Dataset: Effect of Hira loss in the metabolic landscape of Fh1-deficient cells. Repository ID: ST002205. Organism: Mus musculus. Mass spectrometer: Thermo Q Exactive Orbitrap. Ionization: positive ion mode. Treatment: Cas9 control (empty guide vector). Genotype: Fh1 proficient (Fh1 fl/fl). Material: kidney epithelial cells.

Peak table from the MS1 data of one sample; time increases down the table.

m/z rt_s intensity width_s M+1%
169.980 1007 1.7e6 16 -
102.974 1007 1.6e6 13 -
769.811 1007 1.6e6 10 -
309.203 1007 1.6e6 20 -
674.838 1007 1.6e6 10 24
853.793 1007 1.4e6 10 19
696.820 1007 1.4e6 10 -
643.838 1007 1.2e6 10 -
764.737 1007 1.2e6 11 -
826.738 1007 1.0e6 10 -
128.961 1007 1.0e6 9 -
104.008 1007 1.0e6 17 -
742.756 1007 9.9e5 11 -
612.837 1007 8.8e5 11 -
350.987 1007 8.5e5 16 -
705.837 1007 8.2e5 8 -
718.801 1007 7.5e5 9 -
186.957 1007 7.3e5 15 -
581.837 1007 7.1e5 6 -
873.801 1007 6.0e5 10 -
466.887 1007 5.7e5 10 -
831.811 1007 5.2e5 10 -
770.312 1007 4.8e5 9 -
541.819 1007 4.8e5 7 -
812.303 1007 4.8e5 9 66
603.819 1007 4.4e5 8 -
142.967 1007 4.3e5 13 -
79.724 1007 3.9e5 14 -
885.294 1007 3.8e5 6 127
85.219 1007 3.3e5 9 -
866.725 1007 2.8e5 8 -
886.763 1007 2.8e5 8 -
579.865 1007 2.6e5 9 -
360.922 1007 2.5e5 10 -
398.885 1009 1.9e6 13 -
862.811 1009 1.6e6 13 -
209.972 1009 1.3e6 17 -
185.115 1009 1.0e6 17 -
844.774 1009 9.9e5 10 -
875.774 1009 6.0e5 7 -
274.926 1009 5.0e5 11 -
84.911 1009 4.5e5 7 -
442.875 1009 4.2e5 9 -
740.784 1009 4.0e5 7 -
848.719 1009 3.8e5 6 -
227.125 1009 3.8e5 6 -
561.829 1009 3.7e5 8 -
675.339 1009 3.7e5 9 102
70.315 1009 3.7e5 10 -
855.765 1009 3.4e5 9 -
292.920 1009 3.4e5 10 -
550.838 1009 3.2e5 8 -
759.322 1009 3.0e5 10 -
74.228 1009 2.9e5 11 -
499.824 1009 2.8e5 8 -
782.774 1010 1.9e6 10 -
341.885 1010 1.3e6 13 -
78.956 1010 1.1e6 6 -
234.905 1010 8.3e5 16 -
342.886 1010 7.9e5 14 -
749.801 1010 7.7e5 9 -
170.950 1010 7.5e5 16 -
128.963 1010 6.5e5 11 -
605.791 1010 5.2e5 9 -
677.814 1010 3.5e5 11 -
253.962 1010 3.4e5 6 -
214.028 1010 3.3e5 15 -
128.938 1010 3.0e5 11 -
896.286 1010 2.7e5 8 -
211.952 1010 2.7e5 8 -
870.704 1010 2.6e5 8 -
128.940 1010 2.5e5 7 -
777.798 1011 6.4e5 6 -
382.878 1011 3.9e5 13 -
583.810 1011 3.3e5 6 -
861.779 1011 2.9e5 7 -
128.950 1012 1.8e6 7 -
735.807 1012 5.9e5 5 -
682.825 1012 5.1e5 5 -
819.789 1012 3.2e5 6 -
850.788 1012 3.0e5 7 -
128.915 1012 3.0e5 14 -
128.941 1012 2.6e5 17 -
568.784 1013 1.7e6 8 -
754.784 1013 1.0e6 7 -
630.784 1013 9.7e5 7 -
692.785 1013 9.7e5 8 -
608.777 1013 6.0e5 9 -
714.767 1013 5.8e5 8 -
674.748 1013 4.8e5 7 -
766.807 1013 4.0e5 5 -
651.825 1013 3.9e5 6 -
736.749 1013 3.9e5 6 -
704.807 1013 3.3e5 3 -
724.816 1013 3.0e5 5 -
780.712 1013 2.9e5 7 -
650.821 1013 2.5e5 5 -
648.820 1014 2.3e6 7 -
586.821 1014 1.7e6 9 -
502.812 1014 1.7e6 9 -
524.820 1014 1.7e6 8 -
228.007 1014 1.7e6 14 -
670.802 1014 1.5e6 7 -
732.803 1014 1.5e6 7 -
816.785 1014 1.2e6 8 15
330.876 1014 1.2e6 9 -
608.802 1014 1.2e6 8 -
710.821 1014 1.1e6 7 -
436.841 1014 9.7e5 7 -
546.802 1014 9.5e5 9 -
652.766 1014 7.2e5 7 -
838.766 1014 6.8e5 6 -
144.921 1014 6.3e5 10 -
794.804 1014 5.8e5 7 -
798.749 1014 3.7e5 7 -
820.730 1014 3.2e5 5 -
776.766 1014 3.1e5 6 -
743.794 1014 2.7e5 5 -
626.839 1015 1.2e6 9 -
664.794 1015 1.1e6 8 -
458.874 1015 1.1e6 7 -
374.892 1015 1.0e6 8 -
374.866 1015 7.0e5 9 -
832.758 1015 5.8e5 8 -
624.776 1015 5.6e5 7 -
726.794 1015 5.4e5 8 -
878.785 1015 3.5e5 5 -
420.854 1015 3.0e5 5 -
456.812 1017 1.2e6 8 -
602.794 1017 9.7e5 8 -
748.776 1017 8.6e5 7 -
584.758 1017 8.1e5 7 -
518.786 1017 7.9e5 7 -
686.776 1017 7.6e5 8 -
562.776 1017 6.7e5 7 -
540.794 1017 6.4e5 8 -
646.758 1017 4.8e5 7 -
770.758 1017 4.5e5 8 -
270.900 1017 3.2e5 9 -
730.740 1017 3.2e5 8 -
690.721 1017 2.6e5 7 -
482.855 1017 2.6e5 6 -
624.750 1017 2.4e5 6 -
792.739 1017 2.3e5 5 -
230.908 1017 2.2e5 9 -
412.822 1018 2.3e6 8 -
558.831 1018 2.1e6 8 10
496.830 1018 2.1e6 7 -
434.830 1018 2.0e6 7 -
478.794 1018 1.6e6 8 -
580.812 1018 1.6e6 8 -
518.812 1018 1.4e6 8 -
80.954 1018 1.1e6 13 -
428.796 1018 9.9e5 8 -
474.848 1018 7.1e5 8 -
764.751 1018 5.9e5 6 -
600.731 1018 4.8e5 6 -
708.758 1018 4.7e5 7 -
534.761 1018 4.1e5 7 -
374.827 1018 4.1e5 9 -
346.850 1018 3.9e5 7 -
414.846 1018 3.8e5 7 -
848.732 1018 3.7e5 7 -
498.829 1018 3.6e5 7 -
810.776 1018 3.4e5 7 -
786.732 1018 3.4e5 5 -
480.792 1018 3.2e5 6 -
668.740 1018 3.2e5 6 -
724.732 1018 2.9e5 5 -
414.820 1018 2.9e5 8 -
578.750 1018 2.7e5 7 -
226.910 1018 2.7e5 7 -
242.878 1018 2.6e5 10 -
182.949 1018 2.5e5 29 -
452.814 1018 2.5e5 7 -
419.859 1018 2.4e5 7 -
286.874 1018 2.3e5 7 -
520.811 1018 2.3e5 7 -
582.811 1018 2.3e5 7 -
412.848 1019 2.4e6 8 -
284.876 1019 1.5e6 10 -
388.803 1019 1.3e6 8 -
574.804 1019 1.1e6 8 -
512.804 1019 1.0e6 8 -
450.804 1019 9.3e5 8 -
596.786 1019 9.2e5 8 -
494.767 1019 9.0e5 8 -
642.812 1019 7.5e5 8 -
240.886 1019 7.0e5 10 -
534.786 1019 6.8e5 7 -
472.786 1019 6.8e5 7 -
680.768 1019 6.4e5 7 -
330.864 1019 5.6e5 9 -
618.768 1019 4.9e5 7 -
590.778 1019 4.6e5 7 -
702.750 1019 4.3e5 7 -
640.749 1019 4.2e5 6 -
390.866 1019 4.1e5 10 -
612.760 1019 4.1e5 7 -
658.787 1019 4.1e5 7 -
